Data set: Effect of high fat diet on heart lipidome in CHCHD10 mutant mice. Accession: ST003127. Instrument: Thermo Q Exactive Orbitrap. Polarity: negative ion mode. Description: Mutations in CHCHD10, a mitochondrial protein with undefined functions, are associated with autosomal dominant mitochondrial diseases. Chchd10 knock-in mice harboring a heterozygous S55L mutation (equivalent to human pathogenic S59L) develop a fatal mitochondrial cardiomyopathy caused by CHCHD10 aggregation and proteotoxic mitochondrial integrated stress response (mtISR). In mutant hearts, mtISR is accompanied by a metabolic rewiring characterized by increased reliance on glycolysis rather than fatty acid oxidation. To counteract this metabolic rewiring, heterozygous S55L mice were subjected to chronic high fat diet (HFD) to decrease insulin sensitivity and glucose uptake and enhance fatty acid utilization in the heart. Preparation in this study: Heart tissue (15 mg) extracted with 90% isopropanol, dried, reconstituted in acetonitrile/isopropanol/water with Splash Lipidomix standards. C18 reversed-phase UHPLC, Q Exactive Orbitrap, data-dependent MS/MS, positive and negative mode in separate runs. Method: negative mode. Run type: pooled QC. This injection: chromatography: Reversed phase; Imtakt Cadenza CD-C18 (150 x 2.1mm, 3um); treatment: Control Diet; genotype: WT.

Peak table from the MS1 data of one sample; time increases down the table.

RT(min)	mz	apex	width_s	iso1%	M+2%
23.17	826.5609	1.1e5	4	35	-
23.17	885.5498	1.1e5	6	-	-
23.17	855.5949	1.0e5	7	-	-
23.17	767.5430	1.0e5	3	-	-
23.17	775.5511	9.2e4	4	-	-
23.17	747.5172	8.7e4	3	-	-
23.17	880.6051	8.4e4	8	-	-
23.17	582.5303	8.2e4	2	-	-
23.17	1536.9617	8.0e4	9	-	-
23.18	1409.9852	3.5e5	11	92	-
23.18	1375.9623	1.9e5	10	77	45
23.18	1531.0398	1.8e5	22	-	-
23.18	1492.0293	1.1e5	10	-	-
23.21	1411.9961	2.0e5	12	-	-
23.21	1102.8336	1.2e5	10	-	-
23.21	1454.1965	1.0e5	7	-	-
23.21	1493.0313	9.7e4	11	-	-
23.23	473.2825	9.7e4	14	-	-
23.25	1437.0067	4.4e5	11	-	-
23.26	695.9955	2.4e5	284	-	-
23.27	1077.8299	1.1e5	11	-	-
23.28	1486.0138	6.7e5	12	84	48
23.28	1436.0020	4.7e5	12	-	-
23.28	380.2721	1.9e5	271	-	-
23.28	724.6827	1.0e5	6	59	-
23.29	1506.0362	8.8e5	20	67	-
23.29	1226.9092	5.4e5	7	73	-
23.29	1462.0121	3.0e5	20	75	-
23.29	1076.8264	1.6e5	9	-	-
23.29	768.7088	1.2e5	10	62	-
23.29	1081.8202	1.0e5	4	64	-
23.30	1442.0105	2.2e5	10	-	-
23.31	1228.9164	1.8e5	8	-	-
23.31	1114.8419	1.0e5	9	79	-
23.32	1489.0322	1.5e5	15	-	-
23.32	1415.9961	1.0e5	12	88	-
23.32	1512.0304	1.0e5	10	92	-
23.33	1532.0511	1.3e5	14	-	-
23.33	1052.8266	1.1e5	10	81	-
23.34	1469.0283	1.5e5	17	-	-
